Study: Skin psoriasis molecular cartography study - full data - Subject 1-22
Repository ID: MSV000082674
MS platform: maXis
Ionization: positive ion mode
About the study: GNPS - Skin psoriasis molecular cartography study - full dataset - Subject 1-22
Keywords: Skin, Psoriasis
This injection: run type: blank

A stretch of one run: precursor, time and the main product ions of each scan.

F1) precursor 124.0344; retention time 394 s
+++ > 20 %: 124.0354, 107.0574

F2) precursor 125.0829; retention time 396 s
+++ > 20 %: 125.0863, 84.9814

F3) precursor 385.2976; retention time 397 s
+++ > 20 %: 153.1268, 285.1032, 311.1373, 291.1576, 147.0434, 283.1154, 301.0831
++ 5–20 %: 327.9024

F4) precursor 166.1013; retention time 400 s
+++ > 20 %: 124.0861, 80.9523, 148.0911, 125.0930, 123.8654, 83.0640, 107.0545, 143.9962

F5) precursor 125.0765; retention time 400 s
+++ > 20 %: 115.9646, 102.9714, 107.0612, 84.9564, 120.1459

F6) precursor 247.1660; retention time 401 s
+++ > 20 %: 124.0872

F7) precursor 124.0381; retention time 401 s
+++ > 20 %: 124.0361
++ 5–20 %: 84.9444

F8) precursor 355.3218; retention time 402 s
+++ > 20 %: 331.3027, 355.3220, 95.0158, 230.1519
++ 5–20 %: 349.3034, 121.0699, 332.3067, 131.0919, 309.8652, 163.1492, 231.9880, 325.2001, 313.2978, 337.2681, 353.2833, 161.1349, 314.2924, 145.1025, 212.1074, 353.1518, 310.3182, 333.3052
+ ≤ 5 %: 341.3289, 353.3661

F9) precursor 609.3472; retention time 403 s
+++ > 20 %: 295.1168, 233.1758, 471.7569, 341.2013, 437.2484, 444.9929, 526.8901, 175.0993, 464.8372, 464.1814, 171.0985, 548.7601, 254.1382, 334.8870, 304.1459, 335.2184, 390.2532, 317.1196, 508.2378, 215.1287, 578.9835, 384.1780, 569.3041, 587.0704, 607.0635
++ 5–20 %: 420.4376, 607.3121

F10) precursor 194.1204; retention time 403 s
+++ > 20 %: 194.1184
++ 5–20 %: 167.0677, 169.9549, 152.9429, 177.0166, 177.1005

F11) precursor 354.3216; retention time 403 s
+++ > 20 %: 354.3175, 331.3066, 332.3008, 313.2915
++ 5–20 %: 117.0729, 314.2977, 113.0241, 275.2351, 249.2563, 137.0502, 329.2899, 228.0780, 258.8570, 223.1110, 167.1046, 349.3139, 141.9516, 333.3058, 121.0609, 245.2174, 338.2055, 315.2529
+ ≤ 5 %: 351.3113

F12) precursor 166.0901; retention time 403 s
+++ > 20 %: 162.0056, 124.0907, 148.0875, 131.0704, 121.0658, 84.9587

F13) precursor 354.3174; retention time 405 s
+++ > 20 %: 331.3014, 354.3146, 313.2896, 332.3055
++ 5–20 %: 349.3063, 314.2914, 117.0723, 113.0287, 103.0573, 97.0682, 333.2950, 176.0427, 137.0942, 153.1238, 82.9469, 273.9346
+ ≤ 5 %: 251.2670, 307.2737, 219.1789, 140.0803, 276.2450, 79.0200, 131.0834, 201.1768, 332.6603, 331.2118, 332.0682

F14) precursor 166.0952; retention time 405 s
+++ > 20 %: 166.0968, 125.0894
++ 5–20 %: 150.0670, 124.0396, 144.0359
+ ≤ 5 %: 145.8356

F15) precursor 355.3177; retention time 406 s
+++ > 20 %: 331.3002, 332.3066, 313.2912, 117.0725
++ 5–20 %: 349.3152, 95.0126, 250.0583, 353.0307, 223.2417, 131.0882, 205.1505, 193.0953, 113.0767, 177.1637, 233.0253, 253.0025, 218.9890, 99.0617, 147.1146, 333.3104, 147.0850, 314.2985, 295.2482, 177.1235, 222.0473, 331.9271
+ ≤ 5 %: 335.2729

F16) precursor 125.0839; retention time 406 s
+++ > 20 %: 124.0860, 125.0836, 125.0376
++ 5–20 %: 124.0353

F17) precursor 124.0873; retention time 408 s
+++ > 20 %: 124.0875
++ 5–20 %: 97.0788

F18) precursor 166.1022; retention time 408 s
+++ > 20 %: 151.0170, 120.9845, 148.0866, 125.0673
++ 5–20 %: 124.0876

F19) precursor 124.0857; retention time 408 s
+++ > 20 %: 124.0875
++ 5–20 %: 124.0390
+ ≤ 5 %: 123.0921

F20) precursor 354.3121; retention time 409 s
+++ > 20 %: 331.3030, 313.2888, 131.0864, 332.3068
++ 5–20 %: 117.0737, 77.0090, 333.2980, 274.9871, 99.0685, 100.0635, 250.8060, 291.1959, 315.2997, 95.0198, 179.0702, 241.2040, 314.3066, 337.2262, 318.1474
+ ≤ 5 %: 130.9681, 268.8200, 333.0772, 349.3293, 182.9624, 177.1241, 329.2793, 85.0428

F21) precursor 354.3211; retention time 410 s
+++ > 20 %: 331.3013, 354.3192
++ 5–20 %: 332.3085, 111.0381, 295.2789, 251.2687, 77.0098, 313.2909, 107.0505, 148.0850, 95.0129, 333.2987, 247.2037, 349.3064, 261.2295, 350.3098
+ ≤ 5 %: 295.2560, 314.2796, 127.0929, 99.9146, 331.3823

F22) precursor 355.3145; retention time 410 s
+++ > 20 %: 331.3039, 332.3049
++ 5–20 %: 93.0378, 135.0817, 263.2397, 95.0167, 181.1642, 143.0848, 120.0427, 180.0081, 350.3227, 276.2414, 251.2704, 254.1483, 313.2847, 353.2838, 211.0302, 333.2827, 117.0739, 190.0992, 219.1783, 197.0702, 295.2898, 237.1075, 314.2900

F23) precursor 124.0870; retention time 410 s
+++ > 20 %: 124.0887, 124.0365
+ ≤ 5 %: 124.4149, 124.4434

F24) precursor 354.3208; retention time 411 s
+++ > 20 %: 331.3007, 354.3210, 332.3034, 313.2945
++ 5–20 %: 329.2766, 349.3113, 314.2984, 95.0142, 295.2859, 113.0775, 118.0719, 279.0951, 233.1427, 97.1048, 99.0592, 186.1674, 226.2046, 286.8259, 87.1088
+ ≤ 5 %: 149.1037, 296.2935, 350.3154, 267.2415, 79.0172, 145.1060, 333.2984, 121.0668, 178.1328, 135.0864, 153.0962, 229.1005, 185.1498, 352.1896, 195.2125

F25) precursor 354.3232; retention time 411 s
+++ > 20 %: 331.3049, 354.3193
++ 5–20 %: 332.3103, 313.2901, 95.0169, 117.0741, 349.3032, 350.3071, 333.3037, 145.0971, 113.0731, 292.8778, 131.0885, 135.0897, 153.1599
+ ≤ 5 %: 314.2877, 279.0925, 111.1178, 211.1813, 329.2959, 97.1010, 243.2181, 265.2406, 349.3288, 165.0531, 234.1855, 85.1011, 233.1799, 253.2865, 187.0486, 281.1362, 251.2787, 118.0705, 352.1852, 274.8898, 230.1318

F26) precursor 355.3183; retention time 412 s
+++ > 20 %: 331.3005, 332.3058, 349.3141, 313.2934
++ 5–20 %: 99.0611, 333.3017, 353.3341, 95.0163, 350.3149, 231.1797, 187.1538, 208.1124, 211.0403, 220.9403, 227.1803, 169.0305, 296.2953, 314.3011, 145.1075, 303.2725, 353.2747, 131.0908, 191.1415, 77.0055, 164.0755, 250.7958, 265.1284, 270.0948, 273.1841, 295.2510, 231.2147, 241.9640, 353.1205, 113.0729, 252.0891
+ ≤ 5 %: 253.2399

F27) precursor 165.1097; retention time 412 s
+++ > 20 %: 124.0852, 124.1143, 139.0509

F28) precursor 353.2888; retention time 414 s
+++ > 20 %: 331.3033
++ 5–20 %: 332.3074, 95.0149, 313.2886, 117.0711, 103.0574, 314.2989, 230.1433, 259.1996, 111.0673
+ ≤ 5 %: 97.1004, 351.2579, 330.8757, 268.8115, 111.0802, 96.0141, 295.2775, 209.1655, 323.1217, 331.8680, 351.1770

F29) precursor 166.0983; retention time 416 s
+++ > 20 %: 166.0969, 124.0865
++ 5–20 %: 121.1026, 125.0875

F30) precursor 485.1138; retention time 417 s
+++ > 20 %: 485.1151
++ 5–20 %: 301.0540, 224.0622, 465.3779, 221.1329, 301.0805, 299.0983, 283.0494, 115.0743, 256.8193, 297.0911, 207.0319
+ ≤ 5 %: 181.0948, 207.0646, 228.0438, 316.2893, 223.0607, 303.0668, 430.2053, 483.2615, 293.2838, 367.1496, 374.1055

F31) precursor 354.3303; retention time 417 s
+++ > 20 %: 331.3052, 313.2981, 117.0717, 332.3085, 147.0876, 349.3163, 103.0613, 289.2601, 250.0885, 101.0431, 205.0149, 127.0960, 168.0784, 333.3001, 230.1316, 312.1585, 131.0836, 286.8282, 333.1279
++ 5–20 %: 313.0485, 336.1812, 129.0508, 181.1990, 297.1435, 231.2188, 295.2719, 257.2277, 332.3875, 339.3972, 294.2505

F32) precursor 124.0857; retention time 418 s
+++ > 20 %: 124.0858
++ 5–20 %: 107.0603

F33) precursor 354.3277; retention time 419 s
+++ > 20 %: 331.3018
++ 5–20 %: 332.3011, 313.2910, 95.0150, 131.0855, 349.3159, 149.0987, 117.0736
+ ≤ 5 %: 227.2408, 187.1547, 314.3161, 132.0861, 147.0852, 97.0481, 223.1672, 315.0989, 296.1557, 143.0884, 247.2052, 314.2834

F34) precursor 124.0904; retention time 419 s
+++ > 20 %: 124.0869
++ 5–20 %: 124.0360
+ ≤ 5 %: 123.0948, 123.0743

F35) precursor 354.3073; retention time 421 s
+++ > 20 %: 331.2997, 313.2957, 332.3063
++ 5–20 %: 147.0824, 131.0868, 95.0152
+ ≤ 5 %: 99.0653, 307.2040, 97.1038, 111.0632, 283.2400, 253.2208, 289.2574, 153.1550, 227.1753, 350.3168, 145.1060, 314.2758, 285.0068, 285.2621, 171.1169, 310.2043, 129.0713, 209.1089, 117.0713, 304.2702, 297.2431, 217.2065, 295.2906, 349.3093, 337.3512, 211.0423

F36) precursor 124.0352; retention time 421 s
+++ > 20 %: 124.0867
++ 5–20 %: 124.0414, 123.0900
+ ≤ 5 %: 123.2622

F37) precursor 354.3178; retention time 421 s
+++ > 20 %: 331.3020, 354.3167, 313.2933
++ 5–20 %: 332.3108, 95.0149, 147.0834, 117.0726, 349.3091, 213.1182, 197.1749, 148.0796, 131.0905, 99.0606, 100.0386, 350.3196, 333.3103, 111.1130, 121.0989, 295.2822, 163.1178, 240.1416, 113.0740, 161.0975, 314.2923, 245.2256, 337.2274
+ ≤ 5 %: 224.0237, 211.0431, 275.2405, 288.8306, 351.1088, 352.0101

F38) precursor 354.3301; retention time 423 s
+++ > 20 %: 331.3028, 313.2924
++ 5–20 %: 332.3058, 333.2980, 314.2956, 163.1086, 77.0014, 117.0676, 195.2002, 149.0789, 293.2741, 272.1454, 97.1034, 143.0833, 172.0932, 315.1122, 111.1226, 131.0897, 351.3228, 113.0794, 95.0164
+ ≤ 5 %: 319.8448, 336.3096, 299.1870, 311.1097, 349.3230, 329.2784, 167.1772, 230.1410, 315.2930, 285.2575, 289.2582

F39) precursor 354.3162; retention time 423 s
+++ > 20 %: 354.3170, 331.3040
++ 5–20 %: 313.2918, 349.3129, 332.3038, 95.0182, 314.2969, 131.0878, 113.0257, 319.0869, 239.2345, 350.3178
+ ≤ 5 %: 121.0667, 279.2320, 99.0576, 168.0416, 147.0797, 312.0654, 233.0722, 333.3173, 331.3608, 79.0160, 152.9745

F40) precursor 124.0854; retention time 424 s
+++ > 20 %: 124.0872
++ 5–20 %: 124.0367, 123.0861
